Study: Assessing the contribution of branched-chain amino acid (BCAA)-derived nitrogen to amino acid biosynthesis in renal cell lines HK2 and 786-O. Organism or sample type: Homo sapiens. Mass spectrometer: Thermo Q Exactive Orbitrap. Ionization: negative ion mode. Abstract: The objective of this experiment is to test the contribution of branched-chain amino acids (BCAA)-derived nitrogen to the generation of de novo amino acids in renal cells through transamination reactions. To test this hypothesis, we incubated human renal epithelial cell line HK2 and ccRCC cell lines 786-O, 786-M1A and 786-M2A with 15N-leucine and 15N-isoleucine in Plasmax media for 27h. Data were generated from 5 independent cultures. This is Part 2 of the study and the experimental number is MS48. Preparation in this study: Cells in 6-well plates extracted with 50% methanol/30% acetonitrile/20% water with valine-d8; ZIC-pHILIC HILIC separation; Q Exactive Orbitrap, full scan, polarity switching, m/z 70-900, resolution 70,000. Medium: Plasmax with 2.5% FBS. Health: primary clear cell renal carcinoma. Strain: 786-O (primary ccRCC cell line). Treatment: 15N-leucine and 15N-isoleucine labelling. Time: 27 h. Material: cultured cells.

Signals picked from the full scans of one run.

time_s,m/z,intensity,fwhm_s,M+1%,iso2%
10,123.902,4.6e5,13,-,-
10,125.900,1.5e5,12,-,-
15,121.029,5.4e5,10,-,-
15,85.029,2.5e5,8,-,-
18,144.975,3.6e5,16,-,-
18,141.923,1.2e5,42,-,-
19,125.900,1.6e5,8,-,-
22,103.999,4.3e5,8,-,-
22,85.029,2.6e5,10,-,-
27,107.934,3.1e5,57,-,-
28,121.029,5.9e5,36,-,-
35,85.029,2.8e5,14,-,-
37,116.928,5.6e5,31,-,-
38,76.970,1.8e5,27,-,-
41,84.009,3.7e5,30,5,-
44,96.969,1.9e5,36,-,-
44,156.943,9.4e4,77,-,-
46,123.902,5.5e5,23,-,-
46,76.970,1.6e5,13,-,-
49,103.999,4.6e5,45,-,-
50,95.980,2.2e5,13,-,-
51,85.029,2.5e5,9,-,-
51,125.900,2.0e5,35,-,-
51,203.834,2.0e5,69,-,-
51,93.001,1.7e5,35,-,-
53,216.830,9.8e4,75,-,-
54,84.009,3.5e5,14,-,-
57,80.917,1.4e5,54,-,-
59,85.029,2.7e5,9,-,-
62,214.832,2.3e5,80,-,-
62,76.970,1.6e5,12,-,-
62,78.919,1.0e5,12,-,-
62,198.865,9.2e4,69,-,-
63,144.975,3.5e5,53,-,-
63,205.832,2.0e5,75,-,-
67,116.928,6.3e5,12,-,-
67,232.924,5.5e5,76,-,-
67,107.934,3.5e5,23,-,-
67,212.834,2.1e5,77,-,-
67,78.919,1.1e5,18,-,-
67,233.924,8.9e4,75,-,-
68,85.029,2.7e5,10,-,-
70,122.967,1.3e5,62,-,-
72,121.029,6.0e5,19,-,-
72,196.866,3.1e5,80,-,-
72,80.917,1.3e5,9,-,-
73,105.936,6.9e5,74,-,-
73,80.965,1.4e5,65,-,-
76,116.928,6.0e5,12,-,-
77,170.996,3.4e5,76,-,-
79,80.917,1.3e5,8,-,-
81,664.065,7.3e5,8,40,-
81,535.282,3.8e5,9,37,-
81,499.148,2.0e5,9,-,-
81,489.277,2.0e5,5,-,-
81,433.140,1.2e5,6,-,-
82,485.133,6.9e5,8,29,-
82,213.784,4.9e5,8,-,-
82,471.117,4.6e5,10,28,-
82,337.205,3.6e5,11,-,-
82,77.794,2.6e5,4,-,-
82,311.144,2.3e5,8,-,-
82,573.330,2.0e5,8,-,-
82,409.166,2.0e5,6,-,-
82,425.257,1.9e5,9,-,-
82,180.813,1.7e5,23,-,-
82,171.847,1.7e5,66,-,-
82,367.230,1.6e5,10,-,-
82,563.110,1.3e5,4,-,-
82,265.192,1.1e5,8,-,-
82,469.283,9.7e4,8,-,-
84,373.169,9.2e5,9,38,-
84,167.836,6.7e5,6,-,-
84,439.112,6.1e5,9,27,-
84,132.868,5.7e5,16,-,-
84,395.150,5.7e5,9,-,-
84,435.205,5.4e5,9,-,-
84,125.900,5.3e5,9,-,-
84,387.184,4.6e5,8,-,-
84,437.221,4.4e5,10,29,-
84,381.231,3.8e5,9,-,-
84,171.831,3.6e5,6,-,-
84,262.095,2.3e5,9,-,-
84,269.248,2.3e5,11,-,-
84,645.325,1.8e5,6,-,-
84,337.145,1.6e5,9,-,-
84,351.161,1.5e5,9,-,-
84,631.310,1.5e5,6,-,-
84,136.863,1.5e5,16,-,-
85,713.468,8.9e5,10,44,-
85,183.010,7.7e5,9,-,-
85,359.153,7.3e5,9,-,-
85,321.174,6.9e5,9,-,-
85,485.278,6.0e5,11,37,-
85,609.328,5.1e5,6,-,-
85,577.323,4.3e5,5,-,-
85,623.344,4.1e5,6,31,-
85,529.304,3.8e5,10,28,-
85,277.184,3.4e5,10,-,-
85,331.121,3.0e5,8,-,-
85,365.163,2.4e5,11,-,-
85,299.108,2.4e5,8,-,-
85,367.178,2.4e5,10,-,-
85,337.184,1.7e5,6,-,-
85,355.158,1.6e5,9,-,-
85,411.205,1.5e5,4,-,-
85,617.357,1.4e5,8,-,-
86,307.158,8.8e5,9,20,-
86,237.116,6.9e5,8,-,-
86,339.163,6.6e5,9,-,-
86,281.248,6.6e5,11,26,-
86,269.122,4.9e5,8,-,-
86,321.219,4.6e5,9,-,-
86,79.956,4.3e5,10,-,-
86,307.137,4.1e5,9,-,-
86,379.216,4.0e5,6,-,-
86,381.135,3.7e5,10,-,-
86,241.217,3.6e5,10,-,-
86,323.153,3.3e5,11,-,-
86,96.958,3.1e5,9,-,-
86,426.967,3.1e5,9,-,-
86,257.175,3.0e5,10,-,-
86,375.136,2.9e5,9,-,-
86,321.153,2.8e5,9,-,-
86,116.934,2.5e5,29,-,-
86,357.174,2.3e5,11,-,-
86,511.182,2.2e5,6,-,-
86,602.034,1.8e5,8,-,-
86,96.960,1.8e5,8,-,-
86,369.193,1.6e5,15,-,-
86,79.955,1.5e5,13,-,-
86,464.998,1.5e5,8,-,-
86,275.168,1.4e5,8,-,-
86,233.074,1.3e5,5,-,-
86,223.101,1.2e5,5,-,-
87,697.474,7.8e5,9,46,-
87,313.148,7.7e5,8,21,-
87,349.120,6.2e5,8,31,-
87,483.151,5.9e5,9,35,-
87,277.144,5.8e5,9,-,-
87,269.131,4.6e5,8,-,-
87,294.065,4.5e5,8,-,-
87,263.168,3.4e5,8,-,-
87,267.106,2.7e5,9,-,-
87,297.100,2.6e5,9,-,-
87,269.085,2.6e5,9,-,-
87,253.217,2.4e5,9,-,-
87,293.121,2.4e5,9,-,-
87,145.050,2.3e5,8,-,-
87,391.131,2.3e5,6,-,-
87,226.066,2.2e5,11,-,-
87,263.177,2.2e5,9,-,-
87,141.923,1.9e5,9,-,-
87,603.006,1.9e5,8,-,-
87,143.915,1.9e5,15,-,-
87,305.176,1.8e5,8,-,-
87,305.121,1.8e5,5,-,-
87,299.259,1.6e5,8,-,-
87,599.358,1.5e5,6,-,-
87,641.411,1.5e5,6,-,-
87,246.905,1.5e5,5,-,-
87,244.908,1.4e5,5,-,-
89,299.201,8.9e5,9,29,-
89,581.390,7.2e5,10,29,-
89,242.070,5.7e5,10,31,-
89,114.936,5.1e5,34,-,-
89,210.064,4.8e5,6,-,-
89,597.421,4.4e5,8,36,-
89,333.053,4.2e5,9,-,-
89,713.504,3.6e5,9,54,-
89,655.462,3.6e5,8,36,-
89,213.186,3.6e5,8,-,-
89,236.096,3.4e5,6,-,-
89,221.131,3.2e5,6,-,-
89,351.184,3.1e5,9,-,-
89,134.865,3.1e5,20,-,-
89,255.069,2.8e5,6,-,-
89,239.129,2.8e5,15,-,-
89,297.065,2.7e5,5,-,-
89,263.132,2.4e5,6,-,-
89,304.064,2.4e5,8,-,-
89,269.211,2.4e5,8,-,-
89,293.106,2.3e5,8,-,-
89,313.078,2.3e5,8,-,-
89,313.238,2.1e5,8,-,-
89,359.171,1.9e5,19,-,-
89,283.042,1.7e5,9,-,-
89,327.217,1.6e5,14,-,-
89,247.137,1.6e5,5,-,-
89,417.211,1.3e5,13,-,-
89,271.191,1.3e5,6,-,-
89,303.232,1.3e5,8,-,-
90,269.139,1.0e6,9,17,-
90,247.072,8.7e5,10,34,-
90,639.432,7.9e5,9,42,-
90,295.122,6.9e5,8,-,-
90,523.348,6.1e5,10,33,-
90,125.900,5.8e5,19,-,-
90,296.044,5.5e5,9,-,-
90,185.154,4.4e5,9,-,-
90,267.160,3.7e5,9,-,-
90,539.378,3.6e5,9,-,-
90,333.207,3.4e5,10,-,-
90,371.243,3.3e5,8,-,-
90,341.160,2.9e5,10,-,-
90,341.142,2.1e5,8,-,-
90,343.158,2.1e5,13,-,-
90,343.169,2.1e5,11,-,-
90,213.149,2.0e5,13,-,-
90,469.135,2.0e5,6,-,-
90,283.191,1.8e5,6,-,-
90,285.207,1.8e5,16,-,-
90,327.145,1.8e5,22,-,-
90,404.150,1.7e5,13,-,-
90,263.047,1.6e5,8,-,-
90,254.080,1.6e5,8,-,-
90,294.138,1.6e5,6,-,-
90,601.009,1.4e5,6,-,-
90,255.160,1.3e5,8,-,-
90,495.280,1.3e5,6,-,-
90,415.234,1.2e5,5,-,-
90,345.227,1.1e5,6,-,-
90,387.202,9.5e4,10,-,-
91,528.273,6.7e5,10,-,-
91,371.171,6.1e5,9,-,-
91,389.181,5.8e5,8,-,-
91,552.273,5.6e5,10,27,-
91,239.059,5.6e5,11,-,-
91,423.296,5.5e5,10,-,-
91,465.306,4.8e5,11,36,-
91,481.337,4.8e5,10,26,-
91,331.139,3.3e5,14,-,-
91,193.090,2.8e5,6,-,-
91,240.064,2.8e5,11,-,-
91,393.228,2.7e5,10,-,-
91,283.155,2.6e5,22,-,-
91,313.129,2.4e5,19,-,-
91,299.186,2.1e5,14,-,-
91,270.171,1.9e5,9,-,-
91,365.115,1.8e5,6,-,-
91,235.064,1.7e5,10,-,-
91,207.069,1.7e5,13,-,-
91,287.186,1.5e5,5,-,-
91,315.254,1.5e5,5,-,-
91,225.149,1.4e5,15,-,-
91,363.202,1.3e5,8,-,-
91,365.197,1.3e5,23,-,-
91,530.288,1.2e5,8,-,-
91,117.019,1.1e5,18,-,-
91,221.154,1.0e5,9,-,-
91,399.202,1.0e5,10,-,-
91,183.139,9.5e4,6,-,-
91,243.160,9.3e4,9,-,-
91,259.155,8.8e4,5,-,-
91,201.149,8.7e4,10,-,-
93,343.139,1.0e6,9,22,-
93,365.218,1.0e6,8,18,-
93,253.144,5.0e5,9,-,-
93,407.265,4.6e5,9,-,-
93,645.282,4.4e5,6,33,-
93,280.061,4.2e5,14,-,-
93,554.288,3.5e5,10,-,-
93,270.207,3.3e5,11,-,-
93,203.056,3.3e5,10,-,-
93,197.049,2.9e5,8,-,-
93,227.056,2.9e5,9,-,-
93,506.288,2.5e5,9,-,-
93,357.228,2.4e5,8,-,-
93,199.134,2.2e5,14,-,-
93,135.066,1.6e5,8,-,-
93,380.208,1.3e5,6,-,-
93,223.064,1.3e5,9,-,-
93,526.257,1.3e5,6,-,-
93,295.156,1.2e5,13,-,-
93,422.997,1.2e5,8,-,-
93,355.064,1.1e5,8,-,-
93,337.166,1.0e5,9,-,-
93,115.003,9.3e4,13,-,-
94,645.237,7.1e5,6,33,94
94,365.254,7.1e5,10,25,-
94,252.979,5.3e5,9,-,-
94,422.951,4.0e5,9,-,-
94,661.277,2.9e5,6,-,-
94,227.038,2.8e5,8,-,-
94,663.229,2.7e5,5,-,-
94,237.080,2.6e5,16,-,-
94,211.134,2.4e5,17,-,-
94,221.081,2.3e5,8,-,-
94,677.396,2.1e5,9,-,-
94,315.196,1.7e5,8,-,-
94,364.213,1.7e5,8,-,-
94,427.233,1.7e5,8,-,-
94,449.169,1.7e5,9,-,-
94,311.032,1.1e5,6,-,-
94,202.067,1.1e5,6,-,-
95,343.212,8.5e5,9,18,-
95,307.212,7.8e5,9,20,-
95,173.118,6.3e5,9,-,-
95,201.113,4.8e5,9,-,-
95,661.231,3.5e5,8,-,-
95,226.181,3.4e5,9,-,-
95,500.975,3.4e5,5,-,-
95,177.092,2.8e5,13,-,-
95,424.947,2.7e5,8,-,-
95,498.978,2.6e5,5,-,-
95,349.202,2.5e5,17,-,-
95,329.233,2.1e5,11,-,-
95,411.238,2.0e5,9,-,-
95,349.223,2.0e5,10,-,-
95,256.191,1.8e5,10,-,-
95,717.390,1.4e5,8,-,-
95,220.968,1.2e5,5,-,-
95,589.220,1.2e5,5,-,-
95,215.165,1.1e5,8,-,-
95,584.358,8.6e4,8,-,-
96,199.043,6.4e5,9,-,-
96,239.991,4.0e5,9,-,-
96,589.174,3.3e5,5,-,-
96,220.048,3.2e5,9,-,-
96,185.118,3.1e5,15,-,-
96,589.343,2.2e5,8,-,-
96,545.317,2.0e5,6,-,-
96,629.338,1.9e5,9,-,-
96,585.312,1.9e5,6,-,-
96,633.370,1.8e5,8,-,-
96,673.364,1.5e5,8,-,-
96,125.097,1.5e5,21,-,-
96,167.038,1.5e5,8,-,-
96,436.283,1.1e5,5,-,-
96,272.186,1.1e5,9,-,-
96,358.223,9.9e4,6,-,-
98,180.046,9.3e5,8,-,-
98,339.181,9.0e5,10,20,-
98,165.040,8.9e5,11,-,-
98,307.176,6.3e5,8,-,-
98,273.098,5.5e5,14,-,-
98,405.143,2.5e5,6,-,-
98,582.341,2.0e5,9,-,-
98,249.170,1.9e5,14,-,-
98,501.292,1.8e5,8,-,-
98,289.061,1.5e5,5,-,-
98,264.158,1.4e5,5,-,-
98,259.954,1.4e5,27,-,-
98,541.286,1.4e5,6,-,-
98,233.049,1.3e5,5,-,-
98,305.160,1.1e5,6,-,-
98,209.049,1.1e5,11,-,-
99,204.973,8.3e5,9,-,-
99,243.977,6.9e5,8,-,-
99,248.973,4.9e5,8,-,-
99,329.197,4.1e5,10,-,-
99,211.043,3.9e5,8,-,-
99,285.126,3.3e5,8,-,-
99,206.970,3.0e5,6,-,-
99,391.285,2.4e5,8,-,-
99,556.325,2.2e5,8,-,-
99,457.265,2.2e5,6,-,-
99,234.001,2.2e5,9,-,-
99,412.989,2.1e5,6,-,-
99,402.176,1.8e5,6,-,-
99,263.113,1.8e5,8,-,-
99,299.113,1.6e5,15,-,-
99,515.270,1.6e5,8,-,-
99,182.009,1.5e5,8,-,-
99,191.128,1.4e5,6,-,-
99,559.296,1.3e5,6,-,-
99,603.323,1.1e5,8,-,-
100,431.228,7.8e5,8,26,-
100,376.020,7.0e5,6,-,-
100,213.040,4.7e5,9,-,-
100,213.022,4.5e5,6,-,-
100,361.117,4.5e5,6,-,-
100,229.108,4.3e5,13,-,-
100,241.108,4.2e5,15,-,-
100,369.213,4.2e5,6,-,-
100,215.110,3.4e5,6,-,-
100,413.239,3.3e5,6,-,-
100,335.222,3.0e5,10,-,-
100,159.102,3.0e5,13,-,-
100,179.035,2.8e5,6,-,-
100,369.312,2.8e5,8,-,-
100,258.171,2.6e5,13,-,-
100,329.160,2.5e5,19,-,-
100,109.029,2.2e5,9,-,-
100,197.118,1.7e5,10,-,-
100,225.113,1.7e5,11,-,-
100,316.212,1.7e5,5,-,-
100,289.165,1.4e5,6,-,-
100,207.102,1.3e5,21,-,-
100,267.123,1.3e5,15,-,-
100,237.044,9.7e4,6,-,-
100,135.971,9.4e4,5,-,-
100,219.164,9.2e4,9,-,-
101,360.239,7.6e5,6,-,-
101,175.097,6.4e5,8,-,-
101,145.087,5.4e5,6,-,-
101,300.158,3.2e5,6,-,-
101,281.052,3.0e5,5,-,-
101,601.323,2.6e5,6,-,-
101,471.244,2.6e5,6,-,-
